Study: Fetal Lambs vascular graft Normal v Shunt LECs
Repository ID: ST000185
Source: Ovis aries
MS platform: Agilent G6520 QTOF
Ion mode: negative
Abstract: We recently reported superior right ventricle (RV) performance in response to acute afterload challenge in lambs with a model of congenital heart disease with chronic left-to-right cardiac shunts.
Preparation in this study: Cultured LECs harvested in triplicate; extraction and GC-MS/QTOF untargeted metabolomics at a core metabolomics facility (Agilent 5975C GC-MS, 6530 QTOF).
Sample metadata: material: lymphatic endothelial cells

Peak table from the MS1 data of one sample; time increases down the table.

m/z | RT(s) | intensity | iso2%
363.011 | 1959 | 7.9e2 | -
807.991 | 1960 | 1.4e3 | -
201.112 | 1960 | 1.3e3 | -
233.047 | 1961 | 1.7e3 | -
116.073 | 1961 | 9.3e2 | -
434.881 | 1962 | 8.4e2 | -
254.901 | 1963 | 1.6e3 | -
173.958 | 1963 | 9.7e2 | -
235.180 | 1964 | 1.3e3 | -
881.030 | 1964 | 1.1e3 | -
202.988 | 1965 | 1.5e3 | -
208.070 | 1965 | 1.4e3 | -
174.956 | 1965 | 8.7e2 | -
222.027 | 1965 | 8.1e2 | -
181.001 | 1967 | 1.0e3 | -
422.851 | 1968 | 8.2e2 | -
286.971 | 1968 | 7.9e2 | -
194.889 | 1969 | 1.5e3 | -
170.833 | 1969 | 1.1e3 | -
269.247 | 1969 | 1.0e3 | -
402.976 | 1969 | 9.9e2 | -
249.976 | 1969 | 8.7e2 | -
253.023 | 1969 | 8.5e2 | -
194.938 | 1972 | 1.3e3 | -
182.964 | 1972 | 1.0e3 | -
177.040 | 1972 | 9.6e2 | -
338.963 | 1972 | 7.9e2 | -
122.967 | 1973 | 1.4e3 | -
280.980 | 1973 | 1.1e3 | -
361.006 | 1973 | 9.1e2 | -
470.888 | 1973 | 8.6e2 | -
484.942 | 1975 | 8.7e2 | -
216.924 | 1976 | 1.5e3 | -
171.102 | 1976 | 8.8e2 | -
292.890 | 1977 | 1.4e3 | -
985.004 | 1977 | 9.2e2 | -
258.916 | 1978 | 1.1e3 | -
352.852 | 1978 | 1.0e3 | -
208.934 | 1978 | 9.7e2 | -
230.988 | 1978 | 8.8e2 | -
323.008 | 1978 | 8.3e2 | -
336.896 | 1979 | 1.5e3 | -
235.183 | 1979 | 1.1e3 | -
286.910 | 1979 | 8.7e2 | -
280.234 | 1980 | 1.6e3 | -
445.188 | 1981 | 1.2e3 | -
285.100 | 1981 | 1.2e3 | -
222.028 | 1982 | 9.9e2 | -
293.186 | 1982 | 8.8e2 | -
544.966 | 1982 | 8.8e2 | -
424.837 | 1982 | 8.2e2 | -
177.043 | 1983 | 1.1e3 | -
361.009 | 1983 | 1.1e3 | -
351.227 | 1983 | 1.0e3 | -
222.023 | 1983 | 8.8e2 | -
218.924 | 1984 | 1.2e3 | -
396.862 | 1984 | 1.1e3 | -
498.879 | 1984 | 9.8e2 | -
482.934 | 1984 | 8.3e2 | -
780.031 | 1986 | 1.0e3 | -
181.000 | 1986 | 8.6e2 | -
434.875 | 1987 | 8.5e2 | -
182.963 | 1988 | 1.3e3 | -
187.007 | 1988 | 1.2e3 | -
247.056 | 1988 | 1.2e3 | -
867.004 | 1988 | 1.1e3 | -
396.213 | 1988 | 8.2e2 | -
984.991 | 1989 | 1.2e3 | -
440.856 | 1989 | 9.4e2 | -
412.840 | 1990 | 1.3e3 | -
486.942 | 1991 | 9.4e2 | -
344.971 | 1991 | 8.1e2 | -
194.937 | 1992 | 1.4e3 | -
482.946 | 1992 | 8.1e2 | -
484.942 | 1992 | 8.0e2 | -
285.103 | 1993 | 1.0e3 | -
420.865 | 1994 | 8.2e2 | -
256.896 | 1995 | 9.9e2 | -
1036.065 | 1995 | 7.9e2 | -
468.893 | 1996 | 8.5e2 | -
406.866 | 1997 | 9.2e2 | -
396.219 | 1997 | 8.0e2 | -
396.858 | 1998 | 1.1e3 | -
297.152 | 1998 | 1.0e3 | -
434.875 | 1998 | 9.8e2 | -
1042.030 | 1998 | 8.0e2 | -
241.214 | 1999 | 1.3e3 | -
339.199 | 1999 | 1.1e3 | -
136.871 | 1999 | 9.3e2 | -
342.962 | 1999 | 8.4e2 | -
293.183 | 2000 | 1.1e3 | -
247.058 | 2000 | 1.0e3 | -
256.901 | 2000 | 9.2e2 | -
186.967 | 2000 | 8.7e2 | -
277.203 | 2001 | 1.2e3 | -
208.072 | 2001 | 1.2e3 | -
352.850 | 2002 | 8.8e2 | -
222.027 | 2002 | 8.7e2 | -
474.851 | 2002 | 8.7e2 | -
484.935 | 2002 | 8.1e2 | -
235.182 | 2004 | 1.1e3 | -
293.188 | 2004 | 1.0e3 | -
181.000 | 2004 | 8.7e2 | -
482.937 | 2004 | 8.1e2 | -
440.858 | 2005 | 9.3e2 | -
436.861 | 2006 | 1.6e3 | -
121.036 | 2006 | 1.2e3 | -
691.969 | 2006 | 1.1e3 | -
220.923 | 2006 | 8.7e2 | -
445.194 | 2007 | 1.1e3 | -
252.903 | 2008 | 1.5e3 | -
352.852 | 2008 | 8.7e2 | -
361.008 | 2009 | 8.3e2 | -
304.989 | 2010 | 1.6e3 | -
258.918 | 2010 | 1.1e3 | -
172.830 | 2010 | 1.0e3 | -
218.927 | 2010 | 1.0e3 | -
365.014 | 2011 | 9.0e2 | -
254.901 | 2012 | 1.6e3 | -
243.967 | 2012 | 1.2e3 | -
249.975 | 2012 | 9.3e2 | -
297.243 | 2012 | 8.5e2 | -
174.959 | 2012 | 8.3e2 | -
498.878 | 2012 | 8.2e2 | -
422.858 | 2012 | 8.0e2 | -
192.882 | 2013 | 1.6e3 | -
436.865 | 2013 | 1.2e3 | -
223.024 | 2013 | 1.0e3 | -
438.856 | 2014 | 1.7e3 | -
470.890 | 2014 | 1.1e3 | -
258.923 | 2014 | 9.4e2 | -
424.838 | 2014 | 9.3e2 | -
174.954 | 2014 | 8.7e2 | -
227.200 | 2015 | 1.6e3 | -
276.945 | 2015 | 1.4e3 | -
486.938 | 2015 | 8.4e2 | -
269.245 | 2015 | 8.0e2 | -
202.986 | 2017 | 1.2e3 | -
867.003 | 2017 | 9.9e2 | -
156.949 | 2018 | 8.5e2 | -
691.978 | 2019 | 1.0e3 | -
997.013 | 2020 | 1.7e3 | -
291.200 | 2020 | 1.3e3 | -
780.025 | 2020 | 1.1e3 | -
165.002 | 2020 | 1.0e3 | -
121.033 | 2021 | 1.5e3 | -
297.249 | 2021 | 8.6e2 | -
339.202 | 2022 | 8.7e2 | -
134.875 | 2022 | 8.5e2 | -
187.006 | 2023 | 9.8e2 | -
351.228 | 2023 | 8.0e2 | -
406.864 | 2025 | 9.9e2 | -
691.969 | 2026 | 1.2e3 | -
256.898 | 2027 | 1.1e3 | -
402.977 | 2027 | 1.1e3 | -
173.956 | 2027 | 9.0e2 | -
434.885 | 2027 | 8.6e2 | -
121.034 | 2028 | 1.5e3 | -
174.954 | 2028 | 8.8e2 | -
474.844 | 2029 | 9.0e2 | -
202.032 | 2029 | 8.2e2 | -
438.855 | 2030 | 1.2e3 | -
258.922 | 2030 | 1.1e3 | -
130.992 | 2030 | 8.6e2 | -
361.014 | 2030 | 8.1e2 | -
434.874 | 2031 | 9.1e2 | -
412.847 | 2032 | 1.2e3 | -
177.042 | 2032 | 1.1e3 | -
134.873 | 2032 | 9.1e2 | -
277.208 | 2032 | 9.1e2 | -
404.980 | 2032 | 7.9e2 | -
286.910 | 2033 | 1.3e3 | -
440.852 | 2033 | 1.1e3 | -
424.841 | 2033 | 9.7e2 | -
470.884 | 2034 | 8.8e2 | -
187.009 | 2034 | 8.3e2 | -
339.199 | 2036 | 1.1e3 | -
258.919 | 2036 | 1.1e3 | -
201.112 | 2037 | 1.6e3 | -
208.069 | 2037 | 1.2e3 | -
691.980 | 2037 | 8.7e2 | -
1036.067 | 2038 | 7.9e2 | -
291.201 | 2039 | 1.4e3 | -
295.227 | 2039 | 1.1e3 | -
173.957 | 2040 | 8.6e2 | -
412.840 | 2041 | 1.5e3 | -
293.186 | 2041 | 1.1e3 | -
436.860 | 2042 | 1.4e3 | -
218.924 | 2042 | 1.2e3 | -
202.032 | 2042 | 9.1e2 | -
445.196 | 2042 | 8.9e2 | -
187.005 | 2042 | 8.7e2 | -
196.876 | 2043 | 1.3e3 | -
342.959 | 2043 | 9.5e2 | -
484.943 | 2045 | 8.3e2 | -
276.945 | 2046 | 1.5e3 | -
269.247 | 2046 | 9.2e2 | -
434.878 | 2046 | 8.9e2 | -
706.994 | 2047 | 1.4e3 | -
247.056 | 2047 | 1.3e3 | -
